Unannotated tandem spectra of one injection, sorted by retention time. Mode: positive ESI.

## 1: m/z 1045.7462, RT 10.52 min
87.045 39
99.080 23
117.089 13
145.084 13
157.100 21
157.121 13
175.134 14
206.137 16
313.198 19
447.297 14
563.372 20
621.423 14
737.496 21
796.552 16
853.583 27
960.643 16
1023.694 15
1024.193 25
1024.712 29
1042.748 14
1044.225 100
1045.750 92

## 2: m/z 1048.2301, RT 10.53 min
87.044 4
117.090 3
302.204 1
505.330 1
563.385 1
621.415 2
737.501 2
795.537 3
853.592 4
912.460 1
971.661 1
1023.701 4
1024.195 3
1024.709 3
1042.038 1
1044.222 7
1044.726 17
1045.240 16
1045.753 14
1046.256 8
1046.704 53
1048.226 100

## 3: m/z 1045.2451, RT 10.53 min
81.032 16
87.046 71
200.112 14
319.208 16
383.284 14
389.247 16
418.803 13
505.334 13
506.337 15
563.370 22
707.171 15
737.497 18
795.536 16
797.556 13
911.611 15
912.632 18
1023.691 15
1024.693 21
1034.264 15
1038.813 13
1041.681 17
1045.249 100

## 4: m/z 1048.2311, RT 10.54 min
87.044 3
175.137 1
203.125 1
360.256 1
365.146 1
417.250 1
561.367 1
563.379 2
737.496 2
738.515 1
795.567 2
911.632 1
1025.197 1
1044.233 7
1044.718 11
1045.245 12
1045.752 16
1046.053 1
1046.259 9
1046.573 2
1046.707 35
1048.228 100

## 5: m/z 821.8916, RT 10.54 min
81.034 12
87.043 12
204.127 7
283.150 6
365.137 8
379.240 6
466.296 6
559.507 8
621.909 6
706.809 8
802.881 18
803.230 26
803.584 12
803.888 14
818.579 12
818.733 6
818.911 6
819.257 7
819.579 6
819.886 20
820.235 31
821.882 100

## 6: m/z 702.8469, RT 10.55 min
81.031 21
87.044 25
117.090 19
175.130 30
233.179 20
244.166 21
247.833 24
306.206 21
313.199 21
365.135 100
389.247 36
438.287 43
447.296 35
448.298 19
467.315 30
505.336 30
525.360 19
563.383 23
621.417 37
679.459 38
680.464 19
698.960 21

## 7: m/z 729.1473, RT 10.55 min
87.043 9
337.102 13
365.136 6
685.346 6
685.435 100
686.433 61
687.435 13
688.449 6
698.970 6
705.461 13
706.152 32
706.418 12
706.486 34
706.815 31
707.170 12
707.511 8
725.146 9
725.456 8
725.493 14
725.827 28
726.501 9
727.477 75

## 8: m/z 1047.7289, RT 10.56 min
117.089 2
157.102 1
175.134 2
331.200 1
563.365 1
621.408 2
679.471 1
737.508 1
795.540 2
911.638 2
970.673 2
1024.198 2
1044.107 1
1044.212 7
1044.733 8
1045.144 2
1045.247 17
1045.394 2
1045.754 16
1045.961 1
1046.032 2
1047.726 100

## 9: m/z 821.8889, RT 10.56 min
87.046 8
319.070 9
355.256 8
417.245 8
476.319 9
660.439 8
706.828 8
794.280 8
802.888 55
803.219 32
803.285 8
803.552 16
803.895 17
804.216 11
818.253 15
818.595 23
818.900 11
819.238 10
819.584 22
819.896 47
820.226 19
821.886 100

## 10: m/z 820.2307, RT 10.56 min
87.042 74
99.082 20
216.928 19
337.109 30
337.155 19
365.134 19
399.264 16
617.424 20
686.444 20
706.475 19
706.783 20
783.081 16
803.546 33
806.873 20
816.064 52
816.589 33
817.068 19
817.241 17
817.560 29
818.068 20
818.580 26
820.230 100

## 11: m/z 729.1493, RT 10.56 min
117.092 6
118.096 6
223.161 6
335.221 6
337.107 10
496.286 6
685.438 100
686.441 46
687.470 12
705.804 15
706.147 45
706.486 69
706.822 33
707.149 16
707.497 6
715.681 6
725.180 10
725.500 13
725.582 11
725.832 16
726.429 7
727.474 60

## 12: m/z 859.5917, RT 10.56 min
99.079 39
117.089 31
233.174 26
389.250 34
467.317 43
496.329 29
525.344 65
554.373 49
554.865 27
563.371 41
583.412 31
612.412 47
641.430 37
641.945 43
737.506 27
795.542 32
802.890 48
803.222 100
803.557 57
853.572 42
855.908 45
857.661 75

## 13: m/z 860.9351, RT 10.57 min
87.045 4
99.078 4
115.074 4
291.219 3
325.221 4
438.290 6
447.294 4
467.307 4
496.829 4
525.349 4
583.396 6
679.462 5
802.896 8
803.216 8
803.552 5
803.902 4
853.592 5
857.663 8
857.955 5
858.663 4
859.278 23
860.930 100

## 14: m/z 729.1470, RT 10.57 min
337.109 6
338.113 6
685.435 100
686.447 55
687.432 9
691.457 5
704.468 10
705.818 6
706.140 49
706.489 67
706.753 6
706.814 31
707.157 11
707.826 6
725.149 13
725.484 29
725.784 6
725.835 15
726.145 15
726.498 6
727.426 11
727.472 50

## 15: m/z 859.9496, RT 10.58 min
99.081 26
166.128 18
175.135 17
233.174 17
447.300 29
496.322 20
525.343 18
554.372 36
583.895 17
621.420 17
670.441 20
679.475 19
795.544 20
796.549 18
802.909 33
803.225 57
803.552 19
803.900 21
853.585 34
854.587 21
857.630 37
859.945 100

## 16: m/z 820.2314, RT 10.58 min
117.091 47
157.121 31
203.127 45
325.218 31
337.106 60
364.232 30
365.133 58
466.800 35
539.867 31
631.412 33
706.484 42
802.879 68
803.216 49
803.568 90
816.036 45
816.555 77
816.892 60
817.560 51
817.702 30
818.264 31
818.592 100
820.243 98

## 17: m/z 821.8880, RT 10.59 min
87.044 21
117.090 7
229.141 6
258.162 9
316.209 6
337.103 12
706.489 6
719.499 7
792.057 6
800.243 7
802.880 27
803.218 33
803.559 17
803.884 8
817.226 6
818.244 10
818.579 10
818.918 8
819.596 10
819.891 45
820.230 58
821.891 100

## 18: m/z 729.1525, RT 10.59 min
87.044 17
117.093 6
157.124 6
337.102 11
603.403 6
685.436 100
686.432 42
698.450 6
706.151 83
706.484 87
706.763 8
706.826 36
707.160 41
707.482 11
725.147 13
725.497 22
725.563 7
725.835 27
726.168 14
726.582 10
727.470 45
727.584 7

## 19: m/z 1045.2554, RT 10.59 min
87.041 18
115.075 15
117.092 13
157.123 13
203.130 14
371.243 14
389.253 34
447.293 22
505.330 28
621.422 44
622.428 11
679.445 17
735.510 14
737.503 26
738.498 16
797.547 12
853.589 21
911.626 13
1023.716 11
1027.692 11
1043.279 15
1045.249 100

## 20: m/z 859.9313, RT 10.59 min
233.175 51
313.197 50
438.290 70
447.303 77
496.835 50
525.351 89
554.369 49
583.411 47
583.896 45
612.411 75
641.955 43
728.488 63
795.545 61
802.885 94
803.228 54
803.551 100
803.869 44
803.909 69
853.578 73
857.659 96
857.962 90
858.305 60

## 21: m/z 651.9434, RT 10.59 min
337.043 4
337.104 100
338.106 18
339.109 6
648.444 3
649.442 2
651.941 14

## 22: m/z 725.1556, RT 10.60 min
81.031 11
87.042 10
99.082 9
203.127 7
215.151 7
229.144 6
337.107 9
429.277 8
685.438 100
686.440 44
687.437 13
706.151 36
706.478 53
706.820 19
707.156 14
721.450 7
721.846 7
722.514 15
723.052 8
723.160 13
723.487 15
725.162 57

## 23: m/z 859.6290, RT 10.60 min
467.309 35
496.334 37
525.351 73
554.373 38
583.887 27
612.421 35
619.408 30
641.933 35
670.461 27
737.501 68
795.534 36
802.888 57
803.214 56
803.549 33
853.582 32
854.596 37
856.233 31
857.556 29
857.630 56
857.670 49
857.963 58
859.617 100

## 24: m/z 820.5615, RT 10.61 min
81.031 23
87.044 31
337.104 26
462.296 28
706.483 50
706.805 19
757.492 23
766.600 19
785.043 22
785.503 19
802.896 65
803.222 100
803.553 54
806.539 25
816.556 37
817.079 22
818.224 42
818.505 25
818.574 70
818.617 25
818.890 23
820.558 60

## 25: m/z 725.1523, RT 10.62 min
87.044 14
175.134 7
229.138 8
258.159 8
261.168 9
266.849 7
287.178 8
325.222 9
379.940 7
685.434 100
686.440 42
687.442 11
706.150 46
706.479 45
706.818 47
707.155 21
709.545 8
721.512 9
722.507 12
723.150 23
723.502 25
725.149 90

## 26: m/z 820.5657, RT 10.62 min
87.043 94
117.092 42
197.114 33
203.125 35
267.153 25
353.267 30
417.239 45
539.266 23
568.328 24
683.954 26
797.550 27
798.839 23
802.884 76
803.224 92
803.890 26
806.868 27
816.578 37
817.565 44
818.250 23
818.575 58
818.910 33
820.574 100

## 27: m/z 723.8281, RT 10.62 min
87.044 21
175.132 7
203.128 7
233.184 9
244.168 8
258.161 11
261.171 10
436.781 7
641.570 7
675.493 6
685.435 100
686.440 24
687.446 14
706.141 17
706.477 19
721.364 9
721.519 10

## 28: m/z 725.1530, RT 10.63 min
81.031 7
87.042 11
99.082 5
175.131 6
272.179 6
313.202 5
685.435 36
686.430 27
687.447 9
705.463 6
706.156 28
706.483 21
706.827 24
707.159 14
707.487 6
721.498 8
722.498 9
723.165 12
723.434 7
723.503 20
723.588 5
725.153 100

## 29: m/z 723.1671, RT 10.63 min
87.044 17
203.127 12
233.176 10
272.183 8
292.872 8
316.211 10
337.104 9
371.230 13
408.771 9
444.239 9
525.356 10
568.369 10
624.456 9
685.436 100
686.434 13
695.096 11
706.491 8
710.489 11
720.508 9
721.490 24
721.516 27
723.160 19

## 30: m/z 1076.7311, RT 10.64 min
81.028 10
87.045 18
120.977 8
252.950 8
256.162 9
316.707 8
346.403 9
365.138 11
516.347 8
591.371 8
773.011 9
961.678 8
985.692 8
1047.680 16
1047.744 23
1048.236 41
1053.230 11
1054.246 9
1073.254 28
1073.736 19
1074.255 14
1076.733 100

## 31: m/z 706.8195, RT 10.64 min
99.080 3
117.090 4
186.123 4
247.831 5
305.873 4
325.222 4
365.136 25
366.139 4
380.247 3
438.291 3
447.292 4
496.334 3
505.336 3
525.354 4
563.373 4
619.396 3
621.420 4
679.454 5
704.495 9
704.832 9
705.176 5
706.820 100

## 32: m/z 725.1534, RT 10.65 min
87.044 10
101.094 6
157.127 5
197.119 6
200.123 5
203.127 5
277.186 5
287.687 5
563.376 8
685.355 7
685.434 36
686.437 16
706.152 28
706.488 33
706.817 12
707.147 10
707.469 5
722.203 5
722.517 6
723.165 8
723.500 22
725.148 100

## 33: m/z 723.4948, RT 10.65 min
87.044 24
135.103 11
200.123 10
203.138 11
233.171 19
257.160 10
276.855 11
315.184 10
429.287 14
611.889 10
623.655 9
640.962 9
676.886 10
685.431 100
686.437 28
706.156 11
706.477 19
710.162 9
720.474 10
721.517 38
721.591 10
723.500 59

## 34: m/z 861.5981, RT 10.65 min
87.044 4
175.130 4
438.290 5
447.292 5
496.331 4
554.369 3
583.405 3
612.419 5
641.433 5
795.553 3
802.897 4
803.223 6
803.550 4
853.579 7
853.921 3
857.968 3
858.092 4
858.297 4
859.271 11
859.616 22
859.941 18
861.598 100

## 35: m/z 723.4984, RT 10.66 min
87.045 38
200.118 14
229.144 11
554.367 13
587.549 10
685.439 100
686.447 27
705.542 11
706.148 27
706.487 17
719.497 12
719.605 10
720.505 17
721.502 44
721.583 21
721.846 15
723.500 76

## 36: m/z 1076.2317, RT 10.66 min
87.044 10
156.097 3
200.120 5
298.212 4
341.199 4
515.323 3
723.017 3
958.746 4
1005.040 3
1009.698 3
1029.708 3
1047.714 4
1048.209 7
1048.727 3
1052.711 4
1054.139 4
1054.646 3
1073.238 8
1073.743 15
1074.245 8
1074.646 4
1076.225 100

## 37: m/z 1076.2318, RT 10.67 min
87.043 10
226.954 3
240.068 3
399.235 4
706.484 5
907.012 3
909.579 4
1016.406 3
1024.711 3
1047.212 4
1047.707 4
1048.226 10
1052.737 3
1053.209 5
1067.902 3
1072.263 4
1072.754 3
1073.249 34
1073.673 5
1073.743 29
1074.252 12
1076.227 100

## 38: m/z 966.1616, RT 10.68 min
87.042 13
157.122 13
226.947 11
337.099 17
392.962 10
429.282 10
641.586 8
706.202 13
741.484 7
861.609 7
921.589 13
930.625 8
942.665 10
943.254 9
962.173 10
962.705 7
963.194 9
963.261 8
963.550 11
963.679 50
964.175 17
966.160 100

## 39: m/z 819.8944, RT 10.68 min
81.030 34
87.042 56
99.078 33
101.094 30
315.199 42
515.308 30
561.368 40
677.439 24
786.540 39
799.823 25
802.887 69
803.227 39
815.566 45
815.644 30
816.059 100
816.573 40
816.724 26
817.552 25
817.676 40
818.070 48
818.260 40
819.900 83

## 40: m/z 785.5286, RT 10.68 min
101.094 23
124.089 41
291.193 27
299.160 29
333.106 29
336.965 28
337.110 47
440.307 24
445.229 26
706.160 25
726.171 32
777.670 34
782.074 32
782.514 54
782.782 33
782.847 44
783.033 64
783.194 100
783.528 79
783.641 30
783.874 55
784.027 27

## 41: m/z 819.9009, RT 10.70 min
87.044 71
255.154 22
258.163 46
337.103 32
338.106 23
371.247 19
429.284 18
464.792 18
467.810 23
573.380 19
675.966 19
786.031 21
802.886 32
803.208 29
806.884 22
816.057 88
816.558 50
816.676 22
816.872 26
817.557 26
817.663 21
819.905 100

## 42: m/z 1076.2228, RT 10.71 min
87.044 15
101.104 3
117.097 3
169.085 3
200.120 7
203.135 4
256.168 3
338.119 3
666.023 3
977.902 3
1047.746 7
1048.239 8
1052.695 4
1053.223 6
1053.734 6
1055.707 4
1073.246 21
1073.574 3
1073.745 25
1074.096 3
1074.252 20
1076.224 100

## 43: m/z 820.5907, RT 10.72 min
87.042 47
200.092 25
305.878 24
496.348 22
505.332 28
533.326 23
603.415 24
671.137 22
685.437 30
738.495 30
785.533 26
795.573 22
802.888 100
803.223 31
816.576 49
816.697 29
817.073 68
817.551 42
818.245 22
818.293 26
818.357 25
818.593 39

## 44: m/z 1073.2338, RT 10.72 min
87.043 100
99.080 22
115.072 22
203.130 22
261.169 15
279.178 15
311.015 15
337.100 15
496.364 16
591.407 15
636.731 16
719.503 19
805.583 18
860.924 15
881.573 16
1003.561 15
1014.412 15
1052.725 18
1053.215 63
1053.720 17
1071.264 19
1073.248 80

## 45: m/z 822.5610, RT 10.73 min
87.046 11
117.091 13
145.085 7
195.160 6
337.107 16
371.250 9
704.165 6
706.154 7
802.893 14
803.218 8
803.559 10
803.887 6
804.314 6
806.226 7
818.575 13
819.589 7
819.906 25
820.240 36
820.568 50
820.910 22
821.037 12
822.564 100

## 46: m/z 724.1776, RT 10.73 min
81.030 13
87.043 51
117.093 16
156.095 11
175.137 18
186.132 14
200.120 29
215.143 14
233.176 16
258.165 16
267.181 11
287.189 11
337.099 14
554.365 11
663.464 13
685.436 100
686.434 34
706.150 13
719.491 13
722.191 14
722.530 17
724.171 26

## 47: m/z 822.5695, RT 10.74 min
87.043 25
233.172 5
337.104 12
447.290 6
538.035 6
699.474 5
705.824 6
706.821 6
795.867 5
802.192 5
802.921 7
803.230 14
803.553 22
803.905 7
816.950 6
818.611 6
819.880 11
820.234 33
820.553 19
820.909 37
821.053 18
822.561 100

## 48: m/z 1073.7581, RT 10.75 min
81.031 32
87.045 100
99.081 24
203.121 32
356.225 17
533.335 22
591.360 16
769.008 18
795.539 16
915.824 16
988.634 16
1032.077 21
1053.169 22
1053.222 17
1053.277 18
1053.569 24
1053.716 35
1054.225 28
1070.195 20
1070.701 16
1070.751 16
1071.749 16

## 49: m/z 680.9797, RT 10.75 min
337.105 55
338.106 14
365.135 100
366.142 21
367.140 7
495.268 3
631.394 2
677.410 11
678.412 6
679.419 5
679.473 2

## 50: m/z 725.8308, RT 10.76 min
81.032 5
87.043 11
99.080 2
117.096 3
175.135 4
287.180 2
305.879 3
325.222 4
331.243 2
467.305 3
505.343 3
525.355 3
685.432 12
686.432 5
706.141 3
706.486 4
723.164 6
723.497 16
723.841 15
724.005 5
724.171 8
725.831 100

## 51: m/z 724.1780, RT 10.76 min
81.031 50
87.045 99
99.082 32
117.092 79
175.134 26
229.144 27
247.831 27
287.198 26
363.911 28
409.273 27
447.288 40
679.461 31
685.433 100
686.467 52
721.517 26
721.845 62
722.183 31
722.516 36
724.183 50

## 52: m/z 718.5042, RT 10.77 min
81.034 18
87.043 100
99.082 18
117.091 20
175.131 16
200.117 16
215.142 20
247.827 16
285.207 19
287.196 32
303.215 18
313.199 21
337.102 30
380.241 28
389.261 26
409.273 38
448.293 19
554.394 20
561.350 17
611.424 20
647.419 17
715.469 19

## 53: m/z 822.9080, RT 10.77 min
81.031 12
87.046 17
99.079 11
117.091 10
175.132 15
204.162 8
255.156 11
345.234 8
426.269 7
438.783 9
467.807 7
475.287 7
563.380 8
802.885 11
803.214 13
803.537 8
819.904 19
820.236 39
820.572 48
820.906 21
821.250 24
822.898 100

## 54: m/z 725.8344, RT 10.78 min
81.032 2
87.043 7
99.082 3
117.091 5
157.121 3
200.119 2
233.174 2
247.831 4
291.217 2
305.872 4
325.215 4
438.281 5
467.310 4
685.432 12
686.437 5
723.160 9
723.497 14
723.839 13
723.999 3
724.178 13
724.243 4
725.830 100

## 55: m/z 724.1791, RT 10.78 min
81.032 31
87.043 79
117.090 46
273.195 35
305.877 26
313.196 21
389.256 26
418.296 20
430.281 20
438.287 30
447.290 42
505.334 20
525.353 26
525.842 25
545.366 20
583.389 23
621.423 21
679.454 32
685.434 100
686.445 35
721.500 53
724.178 82

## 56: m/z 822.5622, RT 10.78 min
87.045 9
117.094 8
417.234 6
447.308 6
633.664 5
689.016 5
728.521 7
802.532 5
802.891 8
803.214 6
803.555 7
806.574 5
819.531 8
819.586 8
819.911 11
820.171 8
820.241 17
820.566 14
820.596 15
820.909 18
821.048 12
822.564 100

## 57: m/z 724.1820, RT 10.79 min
81.032 21
87.044 52
99.080 16
117.093 44
305.868 19
344.900 16
380.244 16
389.244 24
447.290 23
496.333 33
505.333 17
563.372 24
679.450 17
685.441 100
686.434 57
719.184 16
722.517 17
724.176 69

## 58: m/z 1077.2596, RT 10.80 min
81.031 3
87.043 9
117.090 5
327.211 3
563.376 4
621.412 3
622.423 4
679.458 4
795.548 8
853.582 4
1009.690 3
1027.682 4
1070.453 3
1073.254 17
1073.320 6
1073.741 19
1074.262 12
1074.763 8
1075.288 16
1075.564 6
1075.725 41
1077.247 100

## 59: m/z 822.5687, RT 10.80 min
87.042 7
117.094 9
197.114 6
226.950 6
342.222 6
436.311 5
467.300 7
482.835 5
563.362 6
737.504 5
801.195 6
803.222 9
803.547 16
804.563 6
806.560 9
819.656 8
819.890 21
820.237 15
820.558 35
820.912 22
821.060 11
822.570 100

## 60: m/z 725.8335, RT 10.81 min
81.031 3
87.045 2
101.096 2
117.091 5
175.133 3
186.124 3
215.147 2
233.169 3
273.191 3
305.870 4
409.274 2
438.286 2
447.294 2
496.329 4
679.450 3
685.437 11
686.438 5
723.162 3
723.494 5
723.843 10
724.181 12
725.833 100

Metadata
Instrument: maXis
Study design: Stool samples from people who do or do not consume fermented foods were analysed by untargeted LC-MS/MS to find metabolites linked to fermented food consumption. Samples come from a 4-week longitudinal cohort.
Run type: blank
Data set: Danone fermentation study
Accession: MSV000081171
